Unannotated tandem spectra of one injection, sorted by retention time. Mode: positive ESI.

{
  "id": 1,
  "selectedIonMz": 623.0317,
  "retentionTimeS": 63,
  "peak_list": [
  {"mz": 623.0345, "intensity": 100.00},
  {"mz": 540.0046, "intensity": 74.51},
  {"mz": 415.9811, "intensity": 27.36},
  {"mz": 303.1063, "intensity": 26.14},
  {"mz": 308.2502, "intensity": 22.20},
  {"mz": 451.0568, "intensity": 20.98},
  {"mz": 212.8445, "intensity": 20.68},
  {"mz": 455.8784, "intensity": 19.16},
  {"mz": 198.0857, "intensity": 18.85},
  {"mz": 204.0822, "intensity": 18.85},
  {"mz": 432.7003, "intensity": 18.85},
  {"mz": 152.0544, "intensity": 17.94},
  {"mz": 475.9982, "intensity": 17.94},
  {"mz": 96.9224, "intensity": 17.64},
  {"mz": 595.1801, "intensity": 17.64},
  {"mz": 415.4380, "intensity": 17.03},
  {"mz": 552.8976, "intensity": 17.03},
  {"mz": 427.1440, "intensity": 16.72},
  {"mz": 246.9283, "intensity": 16.42},
  {"mz": 436.1808, "intensity": 16.11},
  {"mz": 474.1782, "intensity": 16.11},
  {"mz": 247.9289, "intensity": 15.51}
]
}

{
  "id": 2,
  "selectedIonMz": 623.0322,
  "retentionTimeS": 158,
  "peak_list": [
  {"mz": 623.0334, "intensity": 100.00},
  {"mz": 540.0120, "intensity": 45.31},
  {"mz": 393.9748, "intensity": 30.31},
  {"mz": 541.0103, "intensity": 22.82},
  {"mz": 522.2588, "intensity": 20.62},
  {"mz": 331.2090, "intensity": 20.32},
  {"mz": 558.0238, "intensity": 20.00},
  {"mz": 380.9616, "intensity": 17.50},
  {"mz": 456.0055, "intensity": 17.18},
  {"mz": 125.9934, "intensity": 16.88},
  {"mz": 370.8597, "intensity": 16.88},
  {"mz": 292.0506, "intensity": 15.62},
  {"mz": 536.9805, "intensity": 15.62},
  {"mz": 187.0531, "intensity": 15.00},
  {"mz": 311.9537, "intensity": 15.00},
  {"mz": 413.9722, "intensity": 14.68},
  {"mz": 438.8875, "intensity": 14.38},
  {"mz": 466.1433, "intensity": 14.38},
  {"mz": 477.9794, "intensity": 13.74},
  {"mz": 331.9438, "intensity": 13.44},
  {"mz": 349.0214, "intensity": 13.44},
  {"mz": 559.0141, "intensity": 13.44}
]
}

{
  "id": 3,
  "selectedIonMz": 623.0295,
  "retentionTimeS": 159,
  "peak_list": [
  {"mz": 623.0338, "intensity": 100.00},
  {"mz": 558.0010, "intensity": 59.03},
  {"mz": 540.0110, "intensity": 49.77},
  {"mz": 187.0532, "intensity": 28.19},
  {"mz": 391.9626, "intensity": 26.00},
  {"mz": 136.0559, "intensity": 25.56},
  {"mz": 209.0507, "intensity": 23.79},
  {"mz": 524.8018, "intensity": 22.91},
  {"mz": 352.9378, "intensity": 22.46},
  {"mz": 155.0820, "intensity": 19.83},
  {"mz": 444.8258, "intensity": 19.83},
  {"mz": 456.9955, "intensity": 19.39},
  {"mz": 461.8957, "intensity": 18.50},
  {"mz": 542.0461, "intensity": 18.50},
  {"mz": 496.7692, "intensity": 18.06},
  {"mz": 295.1915, "intensity": 17.62},
  {"mz": 620.2651, "intensity": 17.62},
  {"mz": 395.9635, "intensity": 16.74},
  {"mz": 589.9780, "intensity": 16.74},
  {"mz": 364.9879, "intensity": 15.42},
  {"mz": 595.0201, "intensity": 15.42},
  {"mz": 619.6662, "intensity": 15.42}
]
}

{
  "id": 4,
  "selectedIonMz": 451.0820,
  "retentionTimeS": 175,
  "peak_list": [
  {"mz": 112.0504, "intensity": 100.00},
  {"mz": 136.0637, "intensity": 35.77},
  {"mz": 138.0533, "intensity": 29.71},
  {"mz": 402.2147, "intensity": 20.81},
  {"mz": 192.0755, "intensity": 20.46},
  {"mz": 173.1305, "intensity": 16.37},
  {"mz": 360.9886, "intensity": 15.83},
  {"mz": 241.1246, "intensity": 14.42},
  {"mz": 302.1867, "intensity": 13.53},
  {"mz": 328.1811, "intensity": 13.53},
  {"mz": 166.1095, "intensity": 12.63},
  {"mz": 348.0719, "intensity": 12.46},
  {"mz": 159.0783, "intensity": 12.28},
  {"mz": 153.0612, "intensity": 11.92},
  {"mz": 291.2228, "intensity": 11.92},
  {"mz": 98.0628, "intensity": 11.57},
  {"mz": 156.0714, "intensity": 11.39},
  {"mz": 251.0503, "intensity": 11.39},
  {"mz": 305.0548, "intensity": 11.39},
  {"mz": 334.6809, "intensity": 11.39},
  {"mz": 263.1427, "intensity": 11.21},
  {"mz": 107.0861, "intensity": 11.03}
]
}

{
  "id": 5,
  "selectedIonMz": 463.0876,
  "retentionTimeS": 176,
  "peak_list": [
  {"mz": 136.0607, "intensity": 100.00},
  {"mz": 112.0507, "intensity": 99.51},
  {"mz": 216.0864, "intensity": 19.90},
  {"mz": 129.1029, "intensity": 19.52},
  {"mz": 332.0796, "intensity": 16.32},
  {"mz": 137.0645, "intensity": 12.76},
  {"mz": 192.0710, "intensity": 12.37},
  {"mz": 113.0532, "intensity": 12.12},
  {"mz": 193.1019, "intensity": 9.19},
  {"mz": 319.9682, "intensity": 9.06},
  {"mz": 296.1934, "intensity": 8.93},
  {"mz": 317.1900, "intensity": 8.93},
  {"mz": 325.9306, "intensity": 8.54},
  {"mz": 400.1999, "intensity": 8.54},
  {"mz": 162.0633, "intensity": 8.42},
  {"mz": 372.1861, "intensity": 8.42},
  {"mz": 385.0699, "intensity": 8.42},
  {"mz": 186.0694, "intensity": 8.04},
  {"mz": 362.6941, "intensity": 8.04},
  {"mz": 418.2145, "intensity": 8.04},
  {"mz": 358.1652, "intensity": 7.91},
  {"mz": 141.1011, "intensity": 7.78}
]
}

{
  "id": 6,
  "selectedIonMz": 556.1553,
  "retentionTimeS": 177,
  "peak_list": [
  {"mz": 136.0603, "intensity": 100.00},
  {"mz": 216.0864, "intensity": 14.45},
  {"mz": 137.0643, "intensity": 12.83},
  {"mz": 189.0871, "intensity": 11.52},
  {"mz": 204.0850, "intensity": 11.30},
  {"mz": 127.0497, "intensity": 11.19},
  {"mz": 260.1234, "intensity": 9.24},
  {"mz": 141.1011, "intensity": 9.02},
  {"mz": 119.0335, "intensity": 7.93},
  {"mz": 310.1451, "intensity": 7.82},
  {"mz": 479.2569, "intensity": 7.82},
  {"mz": 133.0905, "intensity": 7.61},
  {"mz": 187.0724, "intensity": 7.61},
  {"mz": 225.1103, "intensity": 7.61},
  {"mz": 193.0550, "intensity": 7.50},
  {"mz": 270.1053, "intensity": 7.50},
  {"mz": 144.0625, "intensity": 7.28},
  {"mz": 324.1637, "intensity": 7.28},
  {"mz": 386.0269, "intensity": 7.17},
  {"mz": 367.6706, "intensity": 6.96},
  {"mz": 200.1119, "intensity": 6.74},
  {"mz": 112.0518, "intensity": 6.63}
]
}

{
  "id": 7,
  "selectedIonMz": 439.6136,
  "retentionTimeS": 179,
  "peak_list": [
  {"mz": 136.0616, "intensity": 100.00},
  {"mz": 152.0559, "intensity": 58.20},
  {"mz": 126.0649, "intensity": 27.93},
  {"mz": 161.0579, "intensity": 25.44},
  {"mz": 216.0872, "intensity": 25.34},
  {"mz": 332.0721, "intensity": 23.99},
  {"mz": 215.1338, "intensity": 23.08},
  {"mz": 112.0489, "intensity": 21.40},
  {"mz": 256.0928, "intensity": 13.06},
  {"mz": 187.1077, "intensity": 12.39},
  {"mz": 129.1008, "intensity": 11.60},
  {"mz": 155.0793, "intensity": 11.37},
  {"mz": 169.1308, "intensity": 10.47},
  {"mz": 137.0627, "intensity": 10.36},
  {"mz": 135.0330, "intensity": 9.69},
  {"mz": 115.0882, "intensity": 9.23},
  {"mz": 385.1600, "intensity": 9.12},
  {"mz": 319.1613, "intensity": 9.01},
  {"mz": 127.0892, "intensity": 8.56},
  {"mz": 239.1437, "intensity": 8.33},
  {"mz": 358.1988, "intensity": 8.00},
  {"mz": 335.1754, "intensity": 7.66}
]
}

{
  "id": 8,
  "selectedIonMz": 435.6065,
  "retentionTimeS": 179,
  "peak_list": [
  {"mz": 136.0608, "intensity": 100.00},
  {"mz": 152.0548, "intensity": 62.99},
  {"mz": 126.0642, "intensity": 40.33},
  {"mz": 129.1020, "intensity": 36.79},
  {"mz": 112.0499, "intensity": 35.62},
  {"mz": 216.0851, "intensity": 31.84},
  {"mz": 407.1934, "intensity": 21.70},
  {"mz": 389.2203, "intensity": 18.87},
  {"mz": 175.1213, "intensity": 18.16},
  {"mz": 262.9201, "intensity": 17.92},
  {"mz": 361.1319, "intensity": 17.92},
  {"mz": 257.0034, "intensity": 17.69},
  {"mz": 127.0863, "intensity": 17.21},
  {"mz": 338.1628, "intensity": 17.21},
  {"mz": 347.1636, "intensity": 16.98},
  {"mz": 261.1502, "intensity": 16.75},
  {"mz": 171.1247, "intensity": 16.50},
  {"mz": 412.1101, "intensity": 16.27},
  {"mz": 413.2732, "intensity": 16.04},
  {"mz": 198.0810, "intensity": 15.80},
  {"mz": 341.6629, "intensity": 15.80},
  {"mz": 240.1593, "intensity": 15.10}
]
}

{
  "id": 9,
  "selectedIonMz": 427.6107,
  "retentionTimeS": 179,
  "peak_list": [
  {"mz": 136.0603, "intensity": 100.00},
  {"mz": 112.0495, "intensity": 58.89},
  {"mz": 116.0721, "intensity": 30.03},
  {"mz": 152.0571, "intensity": 28.52},
  {"mz": 216.0858, "intensity": 21.81},
  {"mz": 359.2305, "intensity": 18.12},
  {"mz": 392.1870, "intensity": 15.27},
  {"mz": 366.1244, "intensity": 14.10},
  {"mz": 332.1397, "intensity": 13.76},
  {"mz": 110.0735, "intensity": 13.59},
  {"mz": 389.6519, "intensity": 13.26},
  {"mz": 142.0661, "intensity": 12.76},
  {"mz": 319.1648, "intensity": 12.76},
  {"mz": 363.6713, "intensity": 12.76},
  {"mz": 153.0538, "intensity": 12.59},
  {"mz": 283.1577, "intensity": 12.08},
  {"mz": 199.1080, "intensity": 11.91},
  {"mz": 353.1152, "intensity": 11.74},
  {"mz": 350.1926, "intensity": 11.58},
  {"mz": 399.6589, "intensity": 11.58},
  {"mz": 308.1260, "intensity": 11.41},
  {"mz": 183.1533, "intensity": 11.24}
]
}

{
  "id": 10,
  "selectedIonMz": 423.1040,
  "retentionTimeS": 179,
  "peak_list": [
  {"mz": 112.0495, "intensity": 100.00},
  {"mz": 136.0599, "intensity": 83.89},
  {"mz": 152.0554, "intensity": 28.10},
  {"mz": 161.0575, "intensity": 27.37},
  {"mz": 216.0893, "intensity": 23.13},
  {"mz": 137.0636, "intensity": 20.35},
  {"mz": 95.0257, "intensity": 14.78},
  {"mz": 364.1453, "intensity": 11.71},
  {"mz": 248.1638, "intensity": 11.27},
  {"mz": 130.0895, "intensity": 11.13},
  {"mz": 227.1549, "intensity": 10.98},
  {"mz": 327.2021, "intensity": 10.83},
  {"mz": 371.1358, "intensity": 10.83},
  {"mz": 169.0914, "intensity": 10.69},
  {"mz": 417.8484, "intensity": 10.39},
  {"mz": 217.0882, "intensity": 10.25},
  {"mz": 297.1930, "intensity": 10.10},
  {"mz": 116.0714, "intensity": 9.52},
  {"mz": 155.0751, "intensity": 9.52},
  {"mz": 183.1479, "intensity": 9.22},
  {"mz": 267.1109, "intensity": 9.08},
  {"mz": 307.6881, "intensity": 9.08}
]
}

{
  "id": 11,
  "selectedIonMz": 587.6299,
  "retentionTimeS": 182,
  "peak_list": [
  {"mz": 136.0616, "intensity": 100.00},
  {"mz": 112.0504, "intensity": 50.29},
  {"mz": 216.0850, "intensity": 22.30},
  {"mz": 152.0571, "intensity": 20.81},
  {"mz": 126.0557, "intensity": 17.81},
  {"mz": 232.0814, "intensity": 17.07},
  {"mz": 204.0865, "intensity": 16.61},
  {"mz": 217.1148, "intensity": 12.72},
  {"mz": 95.0145, "intensity": 12.13},
  {"mz": 169.1403, "intensity": 10.93},
  {"mz": 146.1107, "intensity": 10.63},
  {"mz": 186.0712, "intensity": 10.33},
  {"mz": 135.0317, "intensity": 10.18},
  {"mz": 172.1563, "intensity": 10.18},
  {"mz": 414.9445, "intensity": 10.18},
  {"mz": 585.2853, "intensity": 9.88},
  {"mz": 192.0742, "intensity": 9.58},
  {"mz": 426.2331, "intensity": 9.58},
  {"mz": 492.0624, "intensity": 9.43},
  {"mz": 527.1003, "intensity": 9.43},
  {"mz": 240.1072, "intensity": 9.13},
  {"mz": 277.0464, "intensity": 9.13}
]
}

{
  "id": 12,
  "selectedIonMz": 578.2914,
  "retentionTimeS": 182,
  "peak_list": [
  {"mz": 112.0500, "intensity": 100.00},
  {"mz": 136.0612, "intensity": 64.79},
  {"mz": 152.0576, "intensity": 56.64},
  {"mz": 155.0810, "intensity": 45.53},
  {"mz": 161.0552, "intensity": 33.74},
  {"mz": 126.0565, "intensity": 31.57},
  {"mz": 204.0841, "intensity": 26.27},
  {"mz": 189.0829, "intensity": 23.61},
  {"mz": 216.0861, "intensity": 23.38},
  {"mz": 332.0715, "intensity": 23.38},
  {"mz": 138.0537, "intensity": 23.13},
  {"mz": 127.0865, "intensity": 21.92},
  {"mz": 192.0712, "intensity": 19.52},
  {"mz": 227.1792, "intensity": 19.03},
  {"mz": 231.1001, "intensity": 18.31},
  {"mz": 244.1253, "intensity": 17.11},
  {"mz": 168.0595, "intensity": 16.63},
  {"mz": 438.2391, "intensity": 16.38},
  {"mz": 438.7469, "intensity": 16.15},
  {"mz": 104.0512, "intensity": 15.66},
  {"mz": 492.0540, "intensity": 15.66},
  {"mz": 288.1508, "intensity": 15.42}
]
}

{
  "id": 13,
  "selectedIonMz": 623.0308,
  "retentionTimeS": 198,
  "peak_list": [
  {"mz": 623.0338, "intensity": 100.00},
  {"mz": 325.0266, "intensity": 33.04},
  {"mz": 205.0006, "intensity": 32.11},
  {"mz": 540.0024, "intensity": 28.45},
  {"mz": 540.0445, "intensity": 25.08},
  {"mz": 477.9891, "intensity": 24.77},
  {"mz": 336.1333, "intensity": 24.46},
  {"mz": 389.0909, "intensity": 22.64},
  {"mz": 432.6963, "intensity": 22.33},
  {"mz": 127.0937, "intensity": 21.41},
  {"mz": 136.0548, "intensity": 18.97},
  {"mz": 411.0776, "intensity": 18.97},
  {"mz": 244.1218, "intensity": 18.36},
  {"mz": 404.1943, "intensity": 18.36},
  {"mz": 112.0526, "intensity": 18.05},
  {"mz": 457.0976, "intensity": 18.05},
  {"mz": 217.0823, "intensity": 17.74},
  {"mz": 411.2348, "intensity": 17.13},
  {"mz": 558.0255, "intensity": 17.13},
  {"mz": 141.1010, "intensity": 16.82},
  {"mz": 441.1272, "intensity": 16.82},
  {"mz": 445.1446, "intensity": 16.52}
]
}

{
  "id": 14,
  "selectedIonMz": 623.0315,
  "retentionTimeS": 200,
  "peak_list": [
  {"mz": 623.0314, "intensity": 100.00},
  {"mz": 539.9944, "intensity": 48.78},
  {"mz": 558.0375, "intensity": 39.75},
  {"mz": 540.0270, "intensity": 35.09},
  {"mz": 126.0570, "intensity": 33.54},
  {"mz": 217.1175, "intensity": 31.98},
  {"mz": 268.9433, "intensity": 25.47},
  {"mz": 393.9803, "intensity": 25.16},
  {"mz": 527.6429, "intensity": 24.84},
  {"mz": 242.1133, "intensity": 23.92},
  {"mz": 203.1122, "intensity": 22.05},
  {"mz": 375.9576, "intensity": 22.05},
  {"mz": 127.0579, "intensity": 21.75},
  {"mz": 340.9399, "intensity": 20.19},
  {"mz": 457.4674, "intensity": 19.88},
  {"mz": 337.1655, "intensity": 18.95},
  {"mz": 460.0989, "intensity": 18.95},
  {"mz": 146.0769, "intensity": 18.02},
  {"mz": 476.0026, "intensity": 17.70},
  {"mz": 155.0770, "intensity": 17.40},
  {"mz": 171.0690, "intensity": 17.40},
  {"mz": 481.9717, "intensity": 17.40}
]
}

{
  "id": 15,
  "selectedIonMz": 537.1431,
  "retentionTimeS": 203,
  "peak_list": [
  {"mz": 205.0162, "intensity": 100.00},
  {"mz": 371.0762, "intensity": 87.30},
  {"mz": 223.0257, "intensity": 75.34},
  {"mz": 241.0386, "intensity": 69.09},
  {"mz": 224.0242, "intensity": 41.19},
  {"mz": 372.0753, "intensity": 36.06},
  {"mz": 355.1018, "intensity": 28.47},
  {"mz": 206.0182, "intensity": 27.91},
  {"mz": 242.0399, "intensity": 19.74},
  {"mz": 259.0473, "intensity": 18.97},
  {"mz": 240.9670, "intensity": 16.13},
  {"mz": 255.1170, "intensity": 13.48},
  {"mz": 204.9038, "intensity": 12.52},
  {"mz": 375.1100, "intensity": 12.52},
  {"mz": 181.7784, "intensity": 12.34},
  {"mz": 393.1047, "intensity": 12.34},
  {"mz": 225.1370, "intensity": 12.15},
  {"mz": 183.0779, "intensity": 11.19},
  {"mz": 376.0847, "intensity": 11.19},
  {"mz": 309.1198, "intensity": 10.63},
  {"mz": 254.1115, "intensity": 10.44},
  {"mz": 217.0618, "intensity": 10.25}
]
}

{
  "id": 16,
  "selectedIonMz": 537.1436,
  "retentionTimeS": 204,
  "peak_list": [
  {"mz": 223.0238, "intensity": 100.00},
  {"mz": 205.0150, "intensity": 93.46},
  {"mz": 371.0768, "intensity": 42.60},
  {"mz": 241.0363, "intensity": 40.87},
  {"mz": 372.0820, "intensity": 40.43},
  {"mz": 217.0999, "intensity": 15.87},
  {"mz": 259.0482, "intensity": 15.43},
  {"mz": 342.9959, "intensity": 15.00},
  {"mz": 352.1671, "intensity": 14.34},
  {"mz": 128.0570, "intensity": 13.48},
  {"mz": 179.0376, "intensity": 13.48},
  {"mz": 438.0514, "intensity": 13.48},
  {"mz": 242.1629, "intensity": 13.26},
  {"mz": 224.0408, "intensity": 13.05},
  {"mz": 176.8011, "intensity": 12.83},
  {"mz": 372.1706, "intensity": 12.83},
  {"mz": 223.0533, "intensity": 12.18},
  {"mz": 341.2443, "intensity": 12.18},
  {"mz": 369.0822, "intensity": 12.18},
  {"mz": 332.1507, "intensity": 11.96},
  {"mz": 355.1017, "intensity": 11.96},
  {"mz": 492.9001, "intensity": 11.74}
]
}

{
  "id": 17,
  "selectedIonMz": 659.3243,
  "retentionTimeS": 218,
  "peak_list": [
  {"mz": 231.0952, "intensity": 100.00},
  {"mz": 316.1487, "intensity": 46.70},
  {"mz": 401.2385, "intensity": 34.47},
  {"mz": 411.2188, "intensity": 31.98},
  {"mz": 429.2322, "intensity": 28.05},
  {"mz": 383.2282, "intensity": 20.69},
  {"mz": 298.1364, "intensity": 20.37},
  {"mz": 199.1788, "intensity": 17.24},
  {"mz": 659.3265, "intensity": 17.24},
  {"mz": 384.2398, "intensity": 17.09},
  {"mz": 211.1410, "intensity": 16.46},
  {"mz": 299.1335, "intensity": 15.52},
  {"mz": 344.1821, "intensity": 14.89},
  {"mz": 232.0986, "intensity": 14.58},
  {"mz": 229.1516, "intensity": 13.48},
  {"mz": 344.2276, "intensity": 12.85},
  {"mz": 428.1225, "intensity": 12.38},
  {"mz": 187.0788, "intensity": 11.76},
  {"mz": 571.2874, "intensity": 10.97},
  {"mz": 412.2329, "intensity": 10.82},
  {"mz": 430.9695, "intensity": 10.66},
  {"mz": 202.1303, "intensity": 10.35}
]
}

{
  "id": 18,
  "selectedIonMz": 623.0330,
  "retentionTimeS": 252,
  "peak_list": [
  {"mz": 320.1241, "intensity": 100.00},
  {"mz": 387.2027, "intensity": 98.57},
  {"mz": 405.2124, "intensity": 96.51},
  {"mz": 623.0322, "intensity": 86.30},
  {"mz": 286.1378, "intensity": 68.80},
  {"mz": 263.0995, "intensity": 51.70},
  {"mz": 204.0947, "intensity": 42.12},
  {"mz": 621.3270, "intensity": 40.73},
  {"mz": 258.1411, "intensity": 40.06},
  {"mz": 540.0083, "intensity": 39.03},
  {"mz": 434.2171, "intensity": 30.13},
  {"mz": 287.1359, "intensity": 27.73},
  {"mz": 433.2053, "intensity": 25.34},
  {"mz": 415.1307, "intensity": 25.00},
  {"mz": 172.0702, "intensity": 24.64},
  {"mz": 351.9623, "intensity": 24.31},
  {"mz": 191.1138, "intensity": 23.97},
  {"mz": 290.9244, "intensity": 22.94},
  {"mz": 302.2144, "intensity": 22.94},
  {"mz": 302.9718, "intensity": 22.94},
  {"mz": 399.2166, "intensity": 22.94},
  {"mz": 431.2177, "intensity": 22.59}
]
}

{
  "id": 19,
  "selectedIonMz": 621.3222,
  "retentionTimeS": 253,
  "peak_list": [
  {"mz": 405.2131, "intensity": 100.00},
  {"mz": 320.1201, "intensity": 79.88},
  {"mz": 120.0801, "intensity": 57.67},
  {"mz": 540.0051, "intensity": 57.67},
  {"mz": 173.1254, "intensity": 44.70},
  {"mz": 399.2205, "intensity": 41.31},
  {"mz": 433.2284, "intensity": 36.52},
  {"mz": 332.1294, "intensity": 34.47},
  {"mz": 433.1998, "intensity": 34.47},
  {"mz": 143.1143, "intensity": 32.42},
  {"mz": 437.1247, "intensity": 28.66},
  {"mz": 286.1390, "intensity": 27.64},
  {"mz": 433.3134, "intensity": 26.61},
  {"mz": 241.1095, "intensity": 26.27},
  {"mz": 407.0135, "intensity": 26.27},
  {"mz": 200.1796, "intensity": 25.93},
  {"mz": 245.1670, "intensity": 24.23},
  {"mz": 435.2314, "intensity": 23.55},
  {"mz": 156.0840, "intensity": 23.21},
  {"mz": 413.9751, "intensity": 23.21},
  {"mz": 265.0911, "intensity": 22.86},
  {"mz": 305.1835, "intensity": 22.52}
]
}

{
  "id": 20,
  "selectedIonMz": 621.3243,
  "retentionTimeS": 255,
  "peak_list": [
  {"mz": 320.1211, "intensity": 100.00},
  {"mz": 286.1421, "intensity": 70.65},
  {"mz": 399.2281, "intensity": 52.39},
  {"mz": 355.0635, "intensity": 51.46},
  {"mz": 132.1016, "intensity": 50.98},
  {"mz": 405.2142, "intensity": 49.05},
  {"mz": 407.2218, "intensity": 43.75},
  {"mz": 433.2094, "intensity": 42.31},
  {"mz": 188.1488, "intensity": 41.82},
  {"mz": 240.1317, "intensity": 34.62},
  {"mz": 99.0417, "intensity": 32.69},
  {"mz": 230.1249, "intensity": 32.69},
  {"mz": 96.0439, "intensity": 31.74},
  {"mz": 110.0709, "intensity": 31.74},
  {"mz": 185.0902, "intensity": 30.30},
  {"mz": 388.7032, "intensity": 30.30},
  {"mz": 127.0445, "intensity": 29.81},
  {"mz": 159.0888, "intensity": 29.81},
  {"mz": 199.1781, "intensity": 29.81},
  {"mz": 433.2634, "intensity": 29.32},
  {"mz": 563.2580, "intensity": 29.32},
  {"mz": 130.0533, "intensity": 28.86}
]
}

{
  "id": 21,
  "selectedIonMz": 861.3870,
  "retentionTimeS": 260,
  "peak_list": [
  {"mz": 861.3867, "intensity": 100.00},
  {"mz": 660.2854, "intensity": 12.88},
  {"mz": 852.8788, "intensity": 12.69},
  {"mz": 129.0486, "intensity": 12.31},
  {"mz": 857.8537, "intensity": 12.31},
  {"mz": 635.8234, "intensity": 12.13},
  {"mz": 843.1188, "intensity": 11.76},
  {"mz": 809.7631, "intensity": 11.38},
  {"mz": 859.1136, "intensity": 11.01},
  {"mz": 103.1204, "intensity": 10.26},
  {"mz": 592.2982, "intensity": 10.08},
  {"mz": 731.4438, "intensity": 10.08},
  {"mz": 586.8630, "intensity": 9.89},
  {"mz": 857.0930, "intensity": 9.89},
  {"mz": 155.1117, "intensity": 9.33},
  {"mz": 760.6710, "intensity": 8.96},
  {"mz": 853.0878, "intensity": 8.96},
  {"mz": 609.1070, "intensity": 8.59},
  {"mz": 844.6491, "intensity": 8.59},
  {"mz": 671.4166, "intensity": 8.40},
  {"mz": 255.0980, "intensity": 7.84},
  {"mz": 820.7518, "intensity": 7.84}
]
}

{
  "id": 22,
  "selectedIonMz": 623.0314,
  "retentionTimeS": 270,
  "peak_list": [
  {"mz": 623.0276, "intensity": 100.00},
  {"mz": 540.0054, "intensity": 61.14},
  {"mz": 400.3947, "intensity": 35.24},
  {"mz": 136.0732, "intensity": 34.20},
  {"mz": 200.9789, "intensity": 33.69},
  {"mz": 183.1157, "intensity": 33.16},
  {"mz": 145.0624, "intensity": 32.14},
  {"mz": 185.0550, "intensity": 32.14},
  {"mz": 309.0257, "intensity": 31.61},
  {"mz": 438.8090, "intensity": 30.06},
  {"mz": 457.9609, "intensity": 30.06},
  {"mz": 140.0663, "intensity": 29.53},
  {"mz": 450.1920, "intensity": 29.53},
  {"mz": 540.0905, "intensity": 29.02},
  {"mz": 563.3096, "intensity": 29.02},
  {"mz": 160.0903, "intensity": 28.51},
  {"mz": 393.9608, "intensity": 28.51},
  {"mz": 498.1706, "intensity": 27.98},
  {"mz": 231.0787, "intensity": 26.94},
  {"mz": 371.1917, "intensity": 26.94},
  {"mz": 120.0759, "intensity": 25.91},
  {"mz": 308.9648, "intensity": 25.39}
]
}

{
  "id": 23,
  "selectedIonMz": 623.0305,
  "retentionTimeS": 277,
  "peak_list": [
  {"mz": 540.0035, "intensity": 100.00},
  {"mz": 623.0346, "intensity": 87.38},
  {"mz": 177.0446, "intensity": 41.45},
  {"mz": 157.0939, "intensity": 31.99},
  {"mz": 418.8940, "intensity": 31.52},
  {"mz": 607.9602, "intensity": 30.63},
  {"mz": 185.1012, "intensity": 29.28},
  {"mz": 608.0486, "intensity": 28.83},
  {"mz": 608.0045, "intensity": 28.39},
  {"mz": 477.9831, "intensity": 27.92},
  {"mz": 102.0675, "intensity": 27.03},
  {"mz": 302.9615, "intensity": 27.03},
  {"mz": 152.0621, "intensity": 26.57},
  {"mz": 133.0837, "intensity": 26.12},
  {"mz": 369.1934, "intensity": 26.12},
  {"mz": 384.0963, "intensity": 26.12},
  {"mz": 529.8654, "intensity": 26.12},
  {"mz": 303.2280, "intensity": 25.23},
  {"mz": 220.0421, "intensity": 24.32},
  {"mz": 120.0760, "intensity": 23.88},
  {"mz": 98.0255, "intensity": 23.41},
  {"mz": 368.0370, "intensity": 22.97}
]
}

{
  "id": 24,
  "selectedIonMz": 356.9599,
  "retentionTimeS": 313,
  "peak_list": [
  {"mz": 168.9944, "intensity": 100.00},
  {"mz": 105.0339, "intensity": 57.32},
  {"mz": 195.0790, "intensity": 19.41},
  {"mz": 138.0295, "intensity": 13.33},
  {"mz": 169.9962, "intensity": 11.45},
  {"mz": 120.0197, "intensity": 11.36},
  {"mz": 170.9929, "intensity": 8.41},
  {"mz": 196.0831, "intensity": 8.32},
  {"mz": 181.0651, "intensity": 6.98},
  {"mz": 296.2517, "intensity": 6.44},
  {"mz": 221.1965, "intensity": 6.26},
  {"mz": 114.0882, "intensity": 5.99},
  {"mz": 92.0257, "intensity": 5.55},
  {"mz": 116.0693, "intensity": 5.55},
  {"mz": 122.0269, "intensity": 5.55},
  {"mz": 165.0863, "intensity": 5.55},
  {"mz": 97.0615, "intensity": 5.37},
  {"mz": 122.9884, "intensity": 5.37},
  {"mz": 185.0416, "intensity": 5.28},
  {"mz": 187.0073, "intensity": 5.28},
  {"mz": 275.1404, "intensity": 5.19},
  {"mz": 279.1249, "intensity": 5.10}
]
}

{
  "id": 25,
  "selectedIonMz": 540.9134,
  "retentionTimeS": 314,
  "peak_list": [
  {"mz": 354.9438, "intensity": 100.00},
  {"mz": 352.9464, "intensity": 73.63},
  {"mz": 381.0313, "intensity": 59.33},
  {"mz": 379.0320, "intensity": 53.17},
  {"mz": 540.9150, "intensity": 48.51},
  {"mz": 538.9111, "intensity": 32.06},
  {"mz": 355.9497, "intensity": 25.00},
  {"mz": 152.9997, "intensity": 24.32},
  {"mz": 353.9473, "intensity": 22.84},
  {"mz": 380.0352, "intensity": 19.32},
  {"mz": 382.0337, "intensity": 17.61},
  {"mz": 202.9524, "intensity": 15.00},
  {"mz": 444.9302, "intensity": 13.87},
  {"mz": 459.9428, "intensity": 13.64},
  {"mz": 210.0654, "intensity": 11.93},
  {"mz": 200.9526, "intensity": 11.71},
  {"mz": 461.9508, "intensity": 10.11},
  {"mz": 356.9352, "intensity": 8.86},
  {"mz": 395.4811, "intensity": 7.95},
  {"mz": 412.2801, "intensity": 7.84},
  {"mz": 477.5223, "intensity": 7.28},
  {"mz": 348.9887, "intensity": 7.04}
]
}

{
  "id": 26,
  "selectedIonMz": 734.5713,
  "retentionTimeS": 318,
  "peak_list": [
  {"mz": 184.0722, "intensity": 100.00},
  {"mz": 646.7639, "intensity": 14.49},
  {"mz": 395.1618, "intensity": 13.23},
  {"mz": 436.9960, "intensity": 13.23},
  {"mz": 185.0767, "intensity": 12.82},
  {"mz": 334.1833, "intensity": 12.40},
  {"mz": 463.1750, "intensity": 12.40},
  {"mz": 590.5928, "intensity": 11.98},
  {"mz": 229.1522, "intensity": 11.77},
  {"mz": 249.1455, "intensity": 11.77},
  {"mz": 145.1201, "intensity": 11.35},
  {"mz": 238.9106, "intensity": 10.71},
  {"mz": 623.0769, "intensity": 10.71},
  {"mz": 486.4301, "intensity": 10.30},
  {"mz": 732.4510, "intensity": 10.30},
  {"mz": 146.9820, "intensity": 10.08},
  {"mz": 244.1752, "intensity": 9.88},
  {"mz": 323.2163, "intensity": 9.88},
  {"mz": 431.8788, "intensity": 9.88},
  {"mz": 101.0699, "intensity": 9.66},
  {"mz": 404.2311, "intensity": 9.66},
  {"mz": 399.1354, "intensity": 9.45}
]
}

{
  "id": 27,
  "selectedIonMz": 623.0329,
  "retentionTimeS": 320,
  "peak_list": [
  {"mz": 539.9968, "intensity": 100.00},
  {"mz": 339.2868, "intensity": 90.12},
  {"mz": 321.2571, "intensity": 69.33},
  {"mz": 532.2338, "intensity": 66.32},
  {"mz": 277.1259, "intensity": 59.41},
  {"mz": 477.9978, "intensity": 59.41},
  {"mz": 344.9749, "intensity": 57.43},
  {"mz": 437.1984, "intensity": 57.43},
  {"mz": 569.1524, "intensity": 57.43},
  {"mz": 112.0549, "intensity": 56.44},
  {"mz": 413.9127, "intensity": 56.44},
  {"mz": 267.1926, "intensity": 55.46},
  {"mz": 266.2836, "intensity": 53.48},
  {"mz": 601.0787, "intensity": 53.48},
  {"mz": 381.2071, "intensity": 52.47},
  {"mz": 186.0083, "intensity": 51.48},
  {"mz": 435.2730, "intensity": 51.48},
  {"mz": 393.9297, "intensity": 50.49},
  {"mz": 525.2538, "intensity": 50.49},
  {"mz": 488.2732, "intensity": 49.51},
  {"mz": 413.9936, "intensity": 48.52},
  {"mz": 181.0719, "intensity": 47.53}
]
}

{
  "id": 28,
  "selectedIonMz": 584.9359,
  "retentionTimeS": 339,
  "peak_list": [
  {"mz": 168.9932, "intensity": 100.00},
  {"mz": 356.9604, "intensity": 89.84},
  {"mz": 354.9561, "intensity": 29.32},
  {"mz": 357.9491, "intensity": 24.44},
  {"mz": 503.1169, "intensity": 15.42},
  {"mz": 355.9619, "intensity": 14.84},
  {"mz": 169.9929, "intensity": 13.72},
  {"mz": 431.8286, "intensity": 12.22},
  {"mz": 239.2423, "intensity": 11.65},
  {"mz": 259.1560, "intensity": 11.47},
  {"mz": 357.0139, "intensity": 11.47},
  {"mz": 246.9067, "intensity": 11.09},
  {"mz": 166.0941, "intensity": 10.90},
  {"mz": 542.8951, "intensity": 10.71},
  {"mz": 356.4029, "intensity": 10.53},
  {"mz": 493.0989, "intensity": 10.53},
  {"mz": 540.9115, "intensity": 10.53},
  {"mz": 411.1666, "intensity": 10.34},
  {"mz": 402.9526, "intensity": 9.96},
  {"mz": 281.1743, "intensity": 9.77},
  {"mz": 275.0381, "intensity": 9.59},
  {"mz": 291.9288, "intensity": 9.59}
]
}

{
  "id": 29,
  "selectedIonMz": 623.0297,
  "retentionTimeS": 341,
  "peak_list": [
  {"mz": 623.0343, "intensity": 100.00},
  {"mz": 339.2855, "intensity": 55.23},
  {"mz": 149.0205, "intensity": 45.39},
  {"mz": 134.0923, "intensity": 37.43},
  {"mz": 163.0594, "intensity": 36.81},
  {"mz": 409.1578, "intensity": 36.19},
  {"mz": 566.0452, "intensity": 35.58},
  {"mz": 387.1880, "intensity": 33.14},
  {"mz": 303.2244, "intensity": 31.90},
  {"mz": 365.3455, "intensity": 31.90},
  {"mz": 291.1177, "intensity": 30.67},
  {"mz": 305.1591, "intensity": 30.67},
  {"mz": 408.7277, "intensity": 29.44},
  {"mz": 565.4352, "intensity": 29.44},
  {"mz": 209.1113, "intensity": 28.82},
  {"mz": 414.3089, "intensity": 28.82},
  {"mz": 175.0294, "intensity": 28.23},
  {"mz": 349.1782, "intensity": 28.23},
  {"mz": 540.0262, "intensity": 28.23},
  {"mz": 573.8331, "intensity": 28.23},
  {"mz": 184.0694, "intensity": 27.00},
  {"mz": 208.1781, "intensity": 27.00}
]
}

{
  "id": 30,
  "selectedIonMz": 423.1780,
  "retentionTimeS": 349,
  "peak_list": [
  {"mz": 142.9378, "intensity": 100.00},
  {"mz": 323.1929, "intensity": 14.12},
  {"mz": 339.2192, "intensity": 13.75},
  {"mz": 223.9339, "intensity": 13.37},
  {"mz": 144.9302, "intensity": 13.18},
  {"mz": 129.1007, "intensity": 12.99},
  {"mz": 229.1369, "intensity": 12.05},
  {"mz": 149.0303, "intensity": 11.11},
  {"mz": 163.1077, "intensity": 10.55},
  {"mz": 227.1162, "intensity": 10.55},
  {"mz": 421.3035, "intensity": 10.55},
  {"mz": 325.2105, "intensity": 10.36},
  {"mz": 144.8950, "intensity": 9.98},
  {"mz": 207.1754, "intensity": 9.98},
  {"mz": 111.1204, "intensity": 9.61},
  {"mz": 340.2171, "intensity": 9.61},
  {"mz": 178.1254, "intensity": 9.42},
  {"mz": 341.1961, "intensity": 9.42},
  {"mz": 156.0541, "intensity": 9.23},
  {"mz": 137.0992, "intensity": 8.85},
  {"mz": 355.2182, "intensity": 8.85},
  {"mz": 366.9431, "intensity": 8.66}
]
}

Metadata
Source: Homo sapiens
MS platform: maXis
Clinical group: cystic fibrosis
Treatment: culture in medium at set pH
Dose: pH 6
Material: cystic fibrosis sputum
Data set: WinCF pH Experiment Dec 2015
Repository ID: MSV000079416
